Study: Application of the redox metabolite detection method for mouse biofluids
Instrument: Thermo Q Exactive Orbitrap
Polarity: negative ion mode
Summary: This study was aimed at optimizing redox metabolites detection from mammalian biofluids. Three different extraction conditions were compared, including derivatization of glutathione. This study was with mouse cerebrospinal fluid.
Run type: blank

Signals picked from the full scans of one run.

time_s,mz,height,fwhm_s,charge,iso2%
223,89.027,2.4e5,9,-,-
223,101.063,2.2e5,6,-,-
223,100.988,2.1e5,6,-,-
223,85.032,1.9e5,9,-,-
223,129.000,1.6e5,6,-,-
223,76.972,1.6e5,9,-,-
223,91.042,1.6e5,6,-,-
223,232.930,4.6e4,5,-,-
223,251.170,3.9e4,30,-,-
223,125.903,3.4e4,24,-,-
225,168.054,3.4e5,8,-,-
225,237.127,3.2e5,114,-,-
225,129.095,2.1e5,11,1,-
225,135.033,2.0e5,8,-,-
225,394.975,9.1e4,9,-,-
225,96.980,6.1e4,8,-,-
225,191.022,3.8e4,72,-,-
225,72.995,3.2e4,8,-,-
226,378.155,3.1e4,18,-,-
226,87.047,2.3e5,18,-,-
226,80.966,1.1e5,83,-,-
226,88.989,4.1e4,47,-,-
226,131.074,4.0e4,30,-,-
226,93.021,3.6e4,12,-,-
226,277.114,3.2e4,24,-,-
228,125.062,3.8e4,80,-,-
229,166.066,1.1e5,8,-,-
229,191.133,3.1e4,20,-,-
231,115.042,2.0e5,53,-,-
231,85.030,1.4e5,75,-,-
231,196.986,1.2e5,116,-,-
231,223.140,4.8e4,5,-,-
231,310.135,4.4e4,39,-,-
231,240.129,4.0e4,24,-,-
231,241.147,3.8e4,75,-,-
231,288.025,3.2e4,21,-,-
232,135.031,2.0e5,105,-,-
232,124.946,1.5e5,83,-,-
232,199.100,4.6e4,172,-,-
232,316.898,4.6e4,15,-,-
232,272.023,4.1e4,26,-,-
232,144.917,3.6e4,72,-,-
232,271.125,3.4e4,9,-,-
232,162.964,2.9e4,29,-,-
232,461.072,2.8e4,11,-,-
234,134.896,1.3e5,81,-,-
234,215.059,4.4e4,56,-,-
234,136.951,4.1e4,32,-,-
234,201.984,3.5e4,59,-,-
234,163.080,3.1e4,29,-,-
235,236.176,3.3e4,81,-,-
235,137.943,3.0e5,14,-,-
235,177.094,1.4e5,111,-,-
235,223.031,1.2e5,117,-,-
235,262.155,1.0e5,114,-,-
235,220.152,8.5e4,23,-,-
237,143.918,2.7e5,32,-,-
237,91.042,1.6e5,14,-,-
237,129.059,1.4e5,20,-,-
237,119.036,9.6e4,126,-,-
237,172.145,7.4e4,382,-,-
237,234.163,4.5e4,27,-,-
238,165.043,3.7e5,53,-,-
238,101.063,2.1e5,17,-,-
238,209.095,4.7e4,36,-,-
240,129.093,2.5e5,74,-,-
240,93.036,1.7e5,45,-,-
240,73.031,1.2e5,24,-,-
240,88.042,4.6e4,75,-,-
240,243.092,3.5e4,32,-,-
240,125.902,3.2e4,11,-,-
240,166.000,3.0e4,8,-,-
240,232.928,2.9e4,8,-,-
240,96.011,2.8e4,35,-,-
241,140.073,1.6e5,93,-,-
241,147.032,1.4e5,83,-,-
241,117.021,1.4e5,53,-,-
241,128.037,1.2e5,83,-,-
241,394.972,8.3e4,4,-,-
241,269.028,5.2e4,3,-,-
241,297.248,3.5e4,5,-,-
241,229.075,2.8e4,5,-,-
243,221.185,4.1e4,12,-,-
243,211.137,3.6e4,50,-,-
244,101.062,2.1e5,11,-,-
244,185.157,1.3e5,382,-,-
244,242.223,4.8e4,11,-,-
244,380.194,3.3e4,34,-,-
244,91.032,2.9e4,35,-,-
246,149.011,4.4e4,199,-,-
246,299.048,3.5e4,9,-,-
246,146.047,3.1e4,29,-,-
247,166.063,1.0e5,24,-,-
247,213.189,9.4e4,209,-,-
247,166.048,8.0e4,17,-,-
247,250.156,6.7e4,72,-,-
247,328.021,4.0e4,62,-,-
247,154.017,3.3e4,56,-,-
249,100.987,2.2e5,47,-,-
249,117.930,1.4e5,53,-,-
249,460.335,3.8e4,17,-,-
249,113.026,3.4e4,93,-,-
250,395.093,4.4e4,18,-,-
250,136.893,3.5e4,53,-,-
250,167.041,2.9e4,45,-,-
252,155.110,1.1e5,334,-,-
252,201.115,3.3e4,80,-,-
253,371.070,7.1e4,84,-,-
253,402.184,2.8e4,43,-,-
255,79.958,5.6e4,21,-,-
255,125.901,2.9e4,11,-,-
256,339.203,3.4e5,113,-,-
256,394.967,9.0e4,3,-,-
256,312.014,6.8e4,117,-,-
256,309.176,5.6e4,65,1,-
258,93.019,3.7e4,12,-,-
258,163.078,3.4e4,32,-,-
258,197.157,3.1e4,30,-,-
258,221.120,3.1e4,9,-,-
258,100.042,2.9e4,83,-,-
261,138.021,1.0e5,83,-,-
262,279.236,2.3e5,117,-,-
262,151.042,1.5e5,53,-,-
262,93.019,3.0e4,6,-,-
264,93.002,5.7e4,51,-,-
264,155.073,4.3e4,93,-,-
265,101.061,2.4e5,50,-,-
265,87.046,2.0e5,29,-,-
265,144.113,1.2e5,130,-,-
265,312.174,7.0e4,101,-,-
265,125.901,3.9e4,9,-,-
265,228.933,3.3e4,19,-,-
265,229.073,3.3e4,12,-,-
265,167.039,3.0e4,45,-,-
268,168.052,3.3e5,45,-,-
268,167.055,5.9e4,12,-,-
268,166.063,5.6e4,11,-,-
268,377.985,2.8e4,18,-,-
270,133.088,1.3e5,107,-,-
270,206.951,3.8e4,42,-,-
270,136.944,3.4e4,99,-,-
270,125.901,3.1e4,11,-,-
270,191.130,2.9e4,29,-,-
270,313.167,2.9e4,22,-,-
271,179.991,7.4e4,181,-,-
271,149.995,3.7e4,54,-,-
271,125.099,3.1e4,89,-,-
271,196.905,3.0e4,18,-,-
273,206.049,3.1e5,104,-,-
273,145.125,8.1e4,278,-,-
273,266.153,4.3e4,84,-,-
273,353.203,3.3e4,32,-,-
274,168.051,3.5e5,60,-,-
274,169.099,3.4e5,60,-,-
274,93.035,1.6e5,30,-,-
274,79.958,6.3e4,15,-,-
274,185.084,4.7e4,313,-,-
274,298.050,4.6e4,62,-,-
274,212.076,3.3e4,65,-,-
274,298.916,3.2e4,16,-,-
274,139.077,3.2e4,33,-,-
276,111.010,4.2e4,74,-,-
276,153.094,3.9e4,93,-,-
276,221.184,3.7e4,24,-,-
276,149.062,2.9e4,80,-,-
277,158.913,4.2e4,35,-,-
277,151.078,4.1e4,104,-,-
277,131.072,3.1e4,56,-,-
279,173.010,9.8e4,18,-,-
279,183.105,6.2e4,230,-,-
279,93.020,3.6e4,12,-,-
280,192.914,3.3e4,77,-,-
280,112.042,3.2e4,89,-,-
283,265.150,3.5e5,105,-,-
283,248.975,2.0e5,64,-,-
283,205.162,1.3e5,114,-,-
283,459.331,1.0e5,129,-,-
283,163.064,9.0e4,299,-,-
283,394.968,8.7e4,3,-,-
283,201.079,7.1e4,108,-,-
283,340.206,7.1e4,77,1,-
283,166.063,5.0e4,6,-,-
283,125.901,5.0e4,6,-,-
283,258.923,4.6e4,44,-,-
283,172.001,3.9e4,53,-,-
283,176.844,3.8e4,41,-,-
285,165.020,3.8e5,60,-,-
285,137.941,3.2e5,29,-,-
285,89.025,2.8e5,66,-,-
285,96.978,9.6e4,60,-,-
285,160.912,4.3e4,65,-,-
285,232.926,3.1e4,12,-,-
286,100.986,2.1e5,17,-,-
286,95.981,1.4e5,87,-,-
286,73.030,1.2e5,59,-,-
286,167.055,6.4e4,9,-,-
286,107.051,3.7e4,42,-,-
286,206.164,2.8e4,17,-,-
288,130.932,9.3e4,45,-,-
288,92.026,3.2e4,33,-,-
290,115.041,1.9e5,30,-,-
290,117.929,1.3e5,44,-,-
290,117.020,1.2e5,60,-,-
290,313.080,3.6e4,9,-,-
290,327.182,3.5e4,11,-,-
290,132.869,3.2e4,42,-,-
291,256.239,3.0e5,117,-,-
291,241.220,2.6e5,167,-,-
291,123.903,1.3e5,90,-,-
291,269.251,1.2e5,117,-,-
291,196.012,4.4e4,75,-,-
291,337.207,3.1e4,14,-,-
291,490.413,2.8e4,3,-,-
293,88.041,3.7e4,21,-,-
293,187.100,3.5e4,93,-,-
293,183.141,3.1e4,77,-,-
294,87.046,2.1e5,30,-,-
294,96.978,9.8e4,15,-,-
294,93.019,4.5e4,9,-,-
294,152.037,3.1e4,95,-,-
296,239.203,4.3e4,81,-,-
297,253.220,3.5e5,116,-,-
297,76.971,2.2e5,75,-,-
297,114.937,1.9e5,86,-,-
297,297.155,1.2e5,92,-,-
297,166.048,8.3e4,17,-,-
297,166.066,7.7e4,6,-,-
297,139.940,5.8e4,128,-,-
297,125.901,5.1e4,12,-,-
297,132.931,4.6e4,69,-,-
297,158.913,3.8e4,50,-,-
297,163.077,3.1e4,23,-,-
297,207.013,3.1e4,18,-,-
297,242.177,2.9e4,11,-,-
300,221.118,3.3e4,5,-,-
300,145.088,2.8e4,9,-,-
302,284.269,1.1e5,81,-,-
302,254.222,7.5e4,90,-,-
302,305.214,5.5e4,41,-,-
303,192.912,3.0e4,8,-,-
305,89.025,2.2e5,6,-,-
305,394.967,6.0e4,6,-,-
306,115.041,1.4e5,9,-,-
306,167.054,5.3e4,17,-,-
308,116.934,1.9e5,6,-,-
308,267.235,7.7e4,99,-,-
308,168.060,6.5e4,107,-,-
308,367.361,4.6e4,93,1,-
308,125.900,4.1e4,12,-,-
308,249.172,3.2e4,6,-,-
309,130.933,8.3e4,74,-,-
309,134.896,7.7e4,65,-,-
311,100.986,2.1e5,8,-,-
311,95.981,1.4e5,26,-,-
311,105.057,4.2e4,86,-,-
311,167.039,3.1e4,24,-,-
311,276.933,3.1e4,12,-,-
311,192.913,2.9e4,12,-,-
312,137.941,2.8e5,11,-,-
312,76.970,2.0e5,8,-,-
312,185.114,1.9e5,114,-,-
312,151.041,1.4e5,44,-,-
312,80.966,1.1e5,8,-,-
312,280.238,4.9e4,64,-,-
312,93.019,4.3e4,6,-,-
312,232.926,4.2e4,6,-,-
312,257.241,3.2e4,18,-,-
312,141.058,3.1e4,89,-,-
312,183.140,3.0e4,24,-,-
312,270.254,2.8e4,11,-,-
314,101.061,2.3e5,21,-,-
314,129.093,2.1e5,32,-,-
314,128.998,1.8e5,107,-,-
314,79.958,5.5e4,20,-,-
314,221.184,3.4e4,6,-,-
314,149.996,3.2e4,39,-,-
314,170.103,3.2e4,6,-,-
315,87.046,2.1e5,11,-,-
315,93.035,1.5e5,24,-,-
315,239.063,1.3e5,170,-,-
315,124.945,1.3e5,30,-,-
315,166.049,1.1e5,5,-,-
315,74.992,7.6e4,283,-,-
315,253.089,6.3e4,117,-,-
315,167.055,6.2e4,24,-,-
315,117.057,6.2e4,161,-,-
317,166.063,9.1e4,9,-,-
317,88.041,3.4e4,26,-,-
317,93.019,3.0e4,11,-,-
317,96.986,2.8e4,41,-,-
318,80.966,9.5e4,20,-,-
318,227.074,7.8e4,117,-,-
318,125.901,4.3e4,12,-,-
320,137.941,2.6e5,12,1,-
320,112.042,3.8e4,161,-,-
320,151.078,3.7e4,23,-,-
320,180.035,3.0e4,20,-,-
321,103.042,4.3e4,188,-,-
321,173.010,4.2e4,26,-,-
321,107.943,3.9e4,65,-,-
321,232.927,3.1e4,3,-,-
323,87.046,2.2e5,17,-,-
323,79.958,6.0e4,11,-,-
323,137.026,5.4e4,286,-,-
323,201.116,3.2e4,53,-,-
324,92.023,5.6e4,288,-,-
324,191.132,3.2e4,62,-,-
326,114.937,2.2e5,30,-,-
326,93.019,3.5e4,6,-,-
326,232.926,2.8e4,12,-,-
326,143.036,2.8e4,24,-,-
327,166.062,7.7e4,11,-,-
327,394.967,5.4e4,4,-,-
329,96.978,9.4e4,27,-,-
329,91.041,9.4e4,26,-,-
329,116.935,7.3e4,9,-,-
329,199.137,3.3e4,65,-,-
330,101.061,2.3e5,5,-,-
330,137.941,2.2e5,6,-,-
330,115.041,1.8e5,15,-,-
330,123.903,1.1e5,26,-,-
332,100.987,2.2e5,8,-,-
332,137.037,9.1e4,24,-,-
332,125.901,5.0e4,11,-,-
332,93.020,3.8e4,6,-,-
333,265.153,3.6e5,5,1,-
333,339.206,3.2e5,39,1,5
333,241.222,2.5e5,5,1,-
333,297.158,1.2e5,11,-,-
333,355.105,1.1e5,5,-,-
333,223.033,8.5e4,5,-,-
333,290.035,8.0e4,5,-,-
333,459.336,7.3e4,5,-,-
333,239.145,7.2e4,5,-,-
333,309.180,5.5e4,5,-,-
333,235.126,5.4e4,5,-,-
333,297.249,3.1e4,5,-,-
333,353.208,3.0e4,5,-,-
333,170.103,2.8e4,15,-,-
335,220.183,3.5e5,5,-,-
335,249.153,3.2e5,96,1,7
335,253.222,3.0e5,47,1,-
335,89.026,2.5e5,11,-,-
335,129.094,2.2e5,9,-,-
335,76.971,2.1e5,11,-,-
335,264.164,2.1e5,96,1,-
335,233.159,2.1e5,27,1,-
335,279.238,1.9e5,50,1,-
335,297.053,1.5e5,45,-,-
335,248.977,1.4e5,9,-,-
335,235.175,1.4e5,5,1,-
335,269.253,1.1e5,45,1,-
335,250.149,1.1e5,84,1,-
335,250.041,8.3e4,18,-,-
335,227.075,8.0e4,18,-,-
335,220.151,7.1e4,5,-,-
335,371.073,6.9e4,47,-,-
335,253.091,6.5e4,27,-,-
335,267.238,6.4e4,5,-,-
335,258.925,4.3e4,14,-,-
335,305.218,4.0e4,50,-,-
335,239.206,3.8e4,11,-,-
335,367.364,3.3e4,14,-,-
335,118.928,3.2e4,56,-,-
335,328.022,3.1e4,11,-,-
336,101.063,2.2e5,6,-,-
336,133.089,1.2e5,15,-,-
336,272.888,7.7e4,18,-,-
336,166.045,5.7e4,8,-,-
336,113.062,4.4e4,209,-,-
336,241.149,3.9e4,42,-,-
338,125.063,3.5e4,15,-,-
339,100.987,2.2e5,11,-,-
339,154.090,2.1e5,114,1,-
339,123.904,1.3e5,14,-,-
339,177.095,1.3e5,259,-,-
339,157.089,1.3e5,131,-,-
339,151.043,1.2e5,20,-,-
339,125.902,6.0e4,9,-,-
339,93.020,3.2e4,18,-,-
339,221.122,3.1e4,14,-,-
341,101.062,2.2e5,6,-,-
341,149.063,3.9e4,63,-,-
341,221.186,3.2e4,13,-,-
342,135.032,2.0e5,15,-,-
342,95.982,1.4e5,14,-,-
342,73.031,1.2e5,69,-,-
342,85.031,8.9e4,206,-,-
342,145.052,6.7e4,295,-,-
342,211.149,3.0e4,23,-,-
342,220.940,2.8e4,12,-,-
344,165.044,3.5e5,74,-,-
344,87.047,2.1e5,23,-,-
344,115.042,1.7e5,32,-,-
344,124.946,1.2e5,33,-,-
344,96.979,1.0e5,9,-,-
344,191.023,7.0e4,62,-,-
344,194.085,5.1e4,382,-,-
344,150.004,4.8e4,382,-,-
344,120.550,2.9e4,6,-,-
